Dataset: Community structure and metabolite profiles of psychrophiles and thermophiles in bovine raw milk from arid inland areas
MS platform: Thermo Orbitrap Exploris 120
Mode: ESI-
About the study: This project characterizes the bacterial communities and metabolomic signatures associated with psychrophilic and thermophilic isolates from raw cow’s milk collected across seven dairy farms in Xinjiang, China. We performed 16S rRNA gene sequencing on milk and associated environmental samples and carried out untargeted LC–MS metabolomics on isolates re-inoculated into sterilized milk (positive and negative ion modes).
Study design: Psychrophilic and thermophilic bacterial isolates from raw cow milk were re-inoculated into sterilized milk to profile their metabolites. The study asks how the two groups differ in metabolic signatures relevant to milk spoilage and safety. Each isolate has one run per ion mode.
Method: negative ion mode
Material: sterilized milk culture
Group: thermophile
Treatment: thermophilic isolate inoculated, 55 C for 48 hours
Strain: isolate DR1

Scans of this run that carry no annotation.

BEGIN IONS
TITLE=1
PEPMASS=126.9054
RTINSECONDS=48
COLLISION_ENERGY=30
41.999 4
45.056 2
47.058 2
66.963 2
126.906 100
END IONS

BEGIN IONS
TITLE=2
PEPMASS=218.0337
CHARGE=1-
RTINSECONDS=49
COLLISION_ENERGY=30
59.014 61
71.014 50
89.025 100
117.125 20
END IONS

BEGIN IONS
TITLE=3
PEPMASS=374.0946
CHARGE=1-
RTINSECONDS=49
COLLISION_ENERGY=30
61.989 100
65.342 2
110.026 3
146.967 5
152.486 3
186.739 3
END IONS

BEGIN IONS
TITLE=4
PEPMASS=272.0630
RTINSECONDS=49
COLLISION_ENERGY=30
61.989 100
95.791 23
105.352 24
END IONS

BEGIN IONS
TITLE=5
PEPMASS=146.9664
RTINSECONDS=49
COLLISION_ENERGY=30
61.989 100
146.966 2
END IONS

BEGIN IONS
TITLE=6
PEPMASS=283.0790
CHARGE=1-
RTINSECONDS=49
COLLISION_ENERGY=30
61.988 100
101.025 18
139.139 20
END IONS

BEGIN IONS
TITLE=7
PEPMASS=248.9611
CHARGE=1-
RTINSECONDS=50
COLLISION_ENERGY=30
112.986 100
END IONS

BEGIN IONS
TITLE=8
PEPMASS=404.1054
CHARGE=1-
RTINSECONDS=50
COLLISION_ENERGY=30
61.989 100
64.049 46
92.127 42
154.114 50
216.138 50
239.094 52
273.160 43
END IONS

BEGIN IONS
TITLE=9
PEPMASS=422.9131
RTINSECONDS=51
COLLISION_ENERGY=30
103.960 1
112.986 11
142.109 1
218.922 2
218.930 1
218.951 100
218.978 3
219.954 2
236.114 1
259.015 1
279.020 1
286.939 17
END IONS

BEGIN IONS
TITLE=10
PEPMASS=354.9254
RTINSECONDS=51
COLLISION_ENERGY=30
112.986 31
119.051 2
150.964 2
218.923 2
218.930 2
218.951 100
218.978 3
286.940 2
END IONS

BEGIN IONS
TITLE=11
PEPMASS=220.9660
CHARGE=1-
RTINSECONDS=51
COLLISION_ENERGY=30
51.109 6
60.576 7
61.870 7
64.011 6
78.348 8
100.679 7
112.986 100
199.073 6
END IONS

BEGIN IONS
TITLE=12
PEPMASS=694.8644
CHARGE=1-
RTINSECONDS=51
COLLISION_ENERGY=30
93.113 2
112.986 3
218.950 14
222.879 2
286.906 1
286.938 100
286.979 4
322.160 2
354.927 39
510.819 2
END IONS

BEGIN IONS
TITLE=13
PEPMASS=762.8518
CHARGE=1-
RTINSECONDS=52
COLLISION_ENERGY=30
85.871 3
218.952 11
270.969 3
286.938 100
354.926 73
355.925 4
422.916 6
551.469 3
722.030 4
END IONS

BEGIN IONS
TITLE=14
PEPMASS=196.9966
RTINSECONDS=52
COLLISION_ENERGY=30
48.917 2
86.007 9
87.004 100
129.056 4
130.088 5
192.978 2
196.996 3
END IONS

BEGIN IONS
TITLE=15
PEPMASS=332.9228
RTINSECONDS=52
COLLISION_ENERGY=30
61.988 1
112.986 100
129.976 2
150.042 1
180.975 2
200.990 4
266.090 2
END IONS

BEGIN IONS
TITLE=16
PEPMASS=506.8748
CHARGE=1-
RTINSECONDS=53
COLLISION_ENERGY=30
112.987 12
193.153 4
208.911 4
218.950 100
286.938 52
END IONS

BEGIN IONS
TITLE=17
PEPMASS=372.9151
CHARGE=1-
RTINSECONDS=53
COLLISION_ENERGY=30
68.557 13
84.773 13
112.986 100
133.219 12
176.577 15
197.912 13
296.306 12
END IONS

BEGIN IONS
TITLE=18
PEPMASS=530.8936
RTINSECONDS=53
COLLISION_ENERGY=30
81.088 8
190.955 14
218.950 100
258.944 57
286.938 98
326.929 12
510.970 9
END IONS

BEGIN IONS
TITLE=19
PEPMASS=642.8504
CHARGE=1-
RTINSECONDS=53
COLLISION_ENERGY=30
199.208 4
216.207 4
218.951 36
248.206 4
274.118 5
286.938 100
303.928 4
354.925 24
END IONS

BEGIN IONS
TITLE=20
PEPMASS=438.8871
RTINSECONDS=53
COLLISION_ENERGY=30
96.861 7
112.986 14
218.951 100
286.940 10
END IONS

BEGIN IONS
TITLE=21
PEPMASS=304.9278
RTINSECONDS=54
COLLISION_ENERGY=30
84.991 3
112.986 100
113.177 3
130.479 3
162.021 3
249.382 3
END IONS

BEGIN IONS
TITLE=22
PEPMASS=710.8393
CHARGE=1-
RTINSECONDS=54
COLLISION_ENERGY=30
196.835 6
218.951 18
286.938 100
354.927 36
524.863 6
END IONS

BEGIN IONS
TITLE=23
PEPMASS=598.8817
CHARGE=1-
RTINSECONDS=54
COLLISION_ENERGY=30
96.887 8
149.110 9
207.954 9
218.950 51
258.944 37
286.938 100
326.931 23
582.654 11
END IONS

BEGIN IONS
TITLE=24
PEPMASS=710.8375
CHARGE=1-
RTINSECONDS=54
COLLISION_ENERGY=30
218.952 26
229.946 10
286.938 100
354.926 38
658.259 10
END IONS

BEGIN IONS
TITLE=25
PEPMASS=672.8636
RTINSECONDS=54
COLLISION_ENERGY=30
76.900 18
112.986 100
160.890 19
180.974 45
248.962 40
270.959 20
607.711 25
END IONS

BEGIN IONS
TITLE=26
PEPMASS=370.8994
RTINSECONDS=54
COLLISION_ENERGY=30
93.331 13
112.986 55
218.950 100
224.445 11
225.348 13
318.038 13
END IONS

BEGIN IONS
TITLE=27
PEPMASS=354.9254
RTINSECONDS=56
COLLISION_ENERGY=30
74.952 4
112.986 36
216.121 4
218.929 3
218.951 100
226.204 5
292.174 4
END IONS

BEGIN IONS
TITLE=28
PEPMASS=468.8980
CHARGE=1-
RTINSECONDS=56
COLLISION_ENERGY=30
59.629 20
69.490 19
72.105 20
84.834 19
112.986 100
255.495 25
END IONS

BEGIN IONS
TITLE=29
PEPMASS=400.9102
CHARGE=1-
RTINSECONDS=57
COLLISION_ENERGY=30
59.655 26
63.048 24
112.986 100
159.237 28
179.461 24
326.814 23
END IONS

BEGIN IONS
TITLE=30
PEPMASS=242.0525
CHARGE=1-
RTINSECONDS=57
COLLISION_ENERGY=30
62.176 89
67.329 90
84.429 100
107.447 96
136.218 84
144.775 93
174.955 89
198.112 90
END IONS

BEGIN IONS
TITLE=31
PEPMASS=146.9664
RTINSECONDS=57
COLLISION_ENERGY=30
61.989 100
64.100 8
67.827 7
67.992 7
86.934 6
113.400 6
END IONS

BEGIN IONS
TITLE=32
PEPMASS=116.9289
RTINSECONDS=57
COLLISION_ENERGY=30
45.946 3
73.030 5
116.929 100
END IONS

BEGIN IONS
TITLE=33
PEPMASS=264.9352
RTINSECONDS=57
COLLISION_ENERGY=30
78.209 15
82.509 15
112.528 15
112.986 100
116.763 14
150.288 13
205.308 14
END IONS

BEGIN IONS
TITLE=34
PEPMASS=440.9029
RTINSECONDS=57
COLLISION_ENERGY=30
95.054 39
112.986 100
142.248 38
359.072 35
END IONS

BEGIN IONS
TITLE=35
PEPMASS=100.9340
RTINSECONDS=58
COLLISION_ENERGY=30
57.035 4
59.014 11
70.970 3
73.030 29
100.934 100
END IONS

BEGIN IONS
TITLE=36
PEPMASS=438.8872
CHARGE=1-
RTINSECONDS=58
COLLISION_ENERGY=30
81.032 30
125.042 24
218.951 100
237.224 27
318.056 26
END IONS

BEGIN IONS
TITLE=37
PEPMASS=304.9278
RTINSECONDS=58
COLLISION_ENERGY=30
96.084 59
112.986 100
266.255 60
297.294 74
END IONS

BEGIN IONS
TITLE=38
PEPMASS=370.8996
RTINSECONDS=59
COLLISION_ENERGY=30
112.985 47
132.922 48
218.951 100
END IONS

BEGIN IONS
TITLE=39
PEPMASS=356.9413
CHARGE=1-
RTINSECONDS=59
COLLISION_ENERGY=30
55.957 44
63.998 43
112.986 100
148.148 61
END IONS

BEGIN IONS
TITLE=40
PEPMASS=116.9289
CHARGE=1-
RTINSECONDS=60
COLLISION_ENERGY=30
54.510 3
71.833 3
73.030 5
81.501 3
92.408 3
99.926 4
116.929 100
END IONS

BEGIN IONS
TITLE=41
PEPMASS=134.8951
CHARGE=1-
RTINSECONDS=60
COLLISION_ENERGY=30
67.019 5
84.920 5
104.920 5
130.947 5
134.895 100
END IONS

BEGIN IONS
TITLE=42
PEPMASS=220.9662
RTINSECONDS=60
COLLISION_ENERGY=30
50.697 85
54.034 100
68.883 81
70.875 83
73.286 86
79.815 100
112.987 89
END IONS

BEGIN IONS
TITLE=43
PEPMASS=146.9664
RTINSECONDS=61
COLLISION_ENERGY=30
44.998 2
59.014 2
61.989 100
81.078 1
85.030 1
102.934 1
118.967 6
130.940 2
146.967 4
END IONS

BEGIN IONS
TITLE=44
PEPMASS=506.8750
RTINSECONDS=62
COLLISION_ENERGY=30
61.400 52
62.273 50
77.624 50
90.267 47
125.804 44
148.118 44
205.156 48
218.951 100
END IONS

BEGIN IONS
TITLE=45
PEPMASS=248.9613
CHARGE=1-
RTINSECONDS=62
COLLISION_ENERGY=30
60.936 8
112.986 100
218.778 8
229.522 9
244.433 9
END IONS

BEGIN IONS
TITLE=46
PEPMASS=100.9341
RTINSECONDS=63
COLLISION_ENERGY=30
57.035 27
59.014 29
73.030 100
100.934 72
END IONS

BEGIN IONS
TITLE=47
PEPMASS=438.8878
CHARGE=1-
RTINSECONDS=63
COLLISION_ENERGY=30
53.236 56
54.460 49
80.166 52
89.692 46
156.033 47
190.740 54
218.951 100
258.151 51
END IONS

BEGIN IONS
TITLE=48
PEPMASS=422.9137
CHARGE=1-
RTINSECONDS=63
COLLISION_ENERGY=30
57.766 39
58.290 36
64.383 37
83.559 40
84.350 39
145.872 39
218.951 100
END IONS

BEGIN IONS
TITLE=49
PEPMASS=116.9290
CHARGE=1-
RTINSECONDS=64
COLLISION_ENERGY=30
73.030 3
99.926 2
116.929 100
END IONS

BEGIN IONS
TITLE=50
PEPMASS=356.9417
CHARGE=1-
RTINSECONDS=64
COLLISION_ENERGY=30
58.927 57
96.513 82
102.799 64
112.987 100
219.904 73
END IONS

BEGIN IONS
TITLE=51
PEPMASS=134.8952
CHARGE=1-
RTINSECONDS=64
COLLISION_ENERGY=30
116.975 3
134.895 100
END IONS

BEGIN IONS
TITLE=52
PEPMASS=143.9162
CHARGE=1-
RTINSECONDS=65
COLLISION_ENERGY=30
40.088 23
54.713 21
97.540 21
99.926 100
111.672 23
129.740 24
143.916 35
END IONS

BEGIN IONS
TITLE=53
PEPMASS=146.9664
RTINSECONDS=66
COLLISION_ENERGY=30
44.998 4
59.014 3
61.989 100
71.051 1
99.009 2
102.934 2
118.967 7
130.941 3
146.966 2
END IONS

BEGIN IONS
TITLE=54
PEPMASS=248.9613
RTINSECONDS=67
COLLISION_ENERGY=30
54.327 76
70.150 72
83.764 79
96.188 71
112.986 100
176.423 68
198.001 74
209.682 68
END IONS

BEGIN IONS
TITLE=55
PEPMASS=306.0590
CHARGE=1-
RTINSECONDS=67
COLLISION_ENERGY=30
50.206 1
52.648 2
61.989 100
120.210 2
128.584 2
130.456 2
136.793 2
262.810 2
END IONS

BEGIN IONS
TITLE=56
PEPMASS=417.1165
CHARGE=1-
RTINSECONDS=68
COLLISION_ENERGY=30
85.030 3
101.026 2
111.046 4
129.056 22
173.046 100
212.934 7
280.922 4
282.087 4
END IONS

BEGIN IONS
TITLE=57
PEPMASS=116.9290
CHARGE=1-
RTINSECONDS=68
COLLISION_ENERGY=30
73.030 3
99.926 2
116.929 100
END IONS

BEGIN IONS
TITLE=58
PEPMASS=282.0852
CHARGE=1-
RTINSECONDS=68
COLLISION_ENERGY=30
96.961 15
150.043 100
254.180 7
282.086 17
END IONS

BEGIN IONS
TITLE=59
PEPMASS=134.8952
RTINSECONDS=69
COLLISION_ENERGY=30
92.026 5
107.037 14
134.895 100
END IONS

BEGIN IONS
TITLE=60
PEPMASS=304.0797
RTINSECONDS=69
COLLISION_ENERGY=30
149.597 100
END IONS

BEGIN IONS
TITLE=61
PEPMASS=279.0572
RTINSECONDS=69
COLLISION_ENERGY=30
51.766 88
54.522 94
64.377 96
179.436 100
END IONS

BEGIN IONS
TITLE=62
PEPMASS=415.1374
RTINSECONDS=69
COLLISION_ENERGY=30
63.947 93
73.604 100
END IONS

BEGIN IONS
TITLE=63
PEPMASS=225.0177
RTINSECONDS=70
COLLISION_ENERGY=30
53.578 53
56.490 48
59.014 100
99.249 49
104.380 46
168.612 53
177.157 54
END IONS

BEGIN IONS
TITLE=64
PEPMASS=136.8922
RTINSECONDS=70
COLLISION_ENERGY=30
60.086 7
93.035 20
136.892 100
END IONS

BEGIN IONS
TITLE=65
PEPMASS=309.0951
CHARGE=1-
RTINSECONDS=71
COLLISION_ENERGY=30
61.989 100
62.961 14
111.856 15
165.109 14
END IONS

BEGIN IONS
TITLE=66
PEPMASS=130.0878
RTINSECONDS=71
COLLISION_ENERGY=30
58.764 10
130.088 100
END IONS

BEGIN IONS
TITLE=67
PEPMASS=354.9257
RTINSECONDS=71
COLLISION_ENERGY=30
66.152 29
76.042 31
97.219 28
108.179 27
112.987 63
218.950 100
END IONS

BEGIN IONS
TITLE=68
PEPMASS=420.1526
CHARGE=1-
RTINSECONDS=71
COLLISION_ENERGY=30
58.715 88
64.305 75
75.402 80
368.022 100
END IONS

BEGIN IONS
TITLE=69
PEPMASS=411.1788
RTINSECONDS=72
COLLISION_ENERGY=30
147.046 14
164.072 100
190.955 11
258.945 5
END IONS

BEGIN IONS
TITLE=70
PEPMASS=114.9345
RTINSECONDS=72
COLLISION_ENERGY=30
41.610 9
45.941 11
71.014 13
80.667 11
114.935 100
END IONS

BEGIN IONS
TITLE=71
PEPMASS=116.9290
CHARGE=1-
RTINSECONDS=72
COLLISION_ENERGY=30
73.030 2
99.926 2
116.929 100
END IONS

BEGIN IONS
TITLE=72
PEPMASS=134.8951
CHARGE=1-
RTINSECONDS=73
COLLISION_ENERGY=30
42.955 1
75.009 1
92.026 1
99.926 1
100.010 1
105.933 1
107.037 1
134.895 100
END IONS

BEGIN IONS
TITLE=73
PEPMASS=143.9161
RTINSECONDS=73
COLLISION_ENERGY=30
99.926 100
111.020 13
143.916 19
END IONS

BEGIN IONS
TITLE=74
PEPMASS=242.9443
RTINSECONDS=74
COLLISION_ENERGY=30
53.296 82
53.460 83
57.837 82
60.345 93
63.206 100
64.693 90
65.299 98
67.708 95
146.961 85
END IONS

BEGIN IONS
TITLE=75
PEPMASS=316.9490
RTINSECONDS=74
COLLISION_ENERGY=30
55.204 88
67.980 91
76.427 100
136.570 96
156.810 88
293.630 97
END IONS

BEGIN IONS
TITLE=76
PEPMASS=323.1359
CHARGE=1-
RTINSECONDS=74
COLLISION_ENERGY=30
62.528 82
85.506 82
89.536 84
94.789 100
100.801 76
142.587 90
151.160 91
164.629 74
193.915 82
255.951 84
END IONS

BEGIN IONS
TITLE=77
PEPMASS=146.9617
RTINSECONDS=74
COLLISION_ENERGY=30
61.989 100
94.935 22
100.052 22
118.109 32
END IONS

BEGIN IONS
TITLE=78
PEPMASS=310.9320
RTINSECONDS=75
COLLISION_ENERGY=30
55.540 50
74.174 51
95.373 51
174.957 100
216.282 49
234.146 70
278.328 50
END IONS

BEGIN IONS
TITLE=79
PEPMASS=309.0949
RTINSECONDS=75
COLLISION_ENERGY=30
64.133 82
90.447 75
280.961 100
END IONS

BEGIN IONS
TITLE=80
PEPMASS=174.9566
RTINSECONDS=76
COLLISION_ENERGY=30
44.998 28
98.059 5
118.967 8
130.024 4
130.059 4
146.962 100
174.957 9
END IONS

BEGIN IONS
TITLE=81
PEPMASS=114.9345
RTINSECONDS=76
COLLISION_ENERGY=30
61.361 9
114.935 100
END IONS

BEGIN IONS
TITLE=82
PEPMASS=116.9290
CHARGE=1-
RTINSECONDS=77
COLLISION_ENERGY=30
73.030 2
99.926 2
116.929 100
END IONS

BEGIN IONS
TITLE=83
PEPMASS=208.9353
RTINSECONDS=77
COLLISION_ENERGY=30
94.291 83
141.053 100
190.253 87
END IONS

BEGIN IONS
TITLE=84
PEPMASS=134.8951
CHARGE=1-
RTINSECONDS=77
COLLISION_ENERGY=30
62.057 1
75.009 1
92.026 1
99.926 1
107.037 1
134.895 100
END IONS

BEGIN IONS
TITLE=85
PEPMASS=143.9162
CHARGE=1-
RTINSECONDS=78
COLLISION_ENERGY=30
76.001 13
99.926 100
143.916 41
END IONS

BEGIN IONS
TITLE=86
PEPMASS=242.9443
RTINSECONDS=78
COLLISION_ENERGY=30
51.843 42
63.703 39
102.489 34
116.735 33
146.961 50
174.957 100
END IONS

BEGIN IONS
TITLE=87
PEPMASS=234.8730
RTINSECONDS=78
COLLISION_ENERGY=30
124.159 25
181.948 27
220.112 29
234.873 100
END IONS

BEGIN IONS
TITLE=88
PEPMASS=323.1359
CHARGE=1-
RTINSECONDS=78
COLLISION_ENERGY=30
60.707 85
69.037 100
70.543 86
END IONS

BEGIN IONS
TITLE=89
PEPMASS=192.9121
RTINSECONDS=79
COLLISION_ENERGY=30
174.901 46
192.912 100
END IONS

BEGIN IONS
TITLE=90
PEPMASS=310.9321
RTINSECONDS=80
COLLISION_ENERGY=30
57.285 67
62.261 75
72.228 66
158.043 71
174.957 100
257.675 70
276.367 81
297.910 64
END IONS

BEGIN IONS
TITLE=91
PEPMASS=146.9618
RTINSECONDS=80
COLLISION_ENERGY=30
60.123 41
61.989 100
84.389 42
93.568 43
97.747 43
103.377 50
118.966 80
END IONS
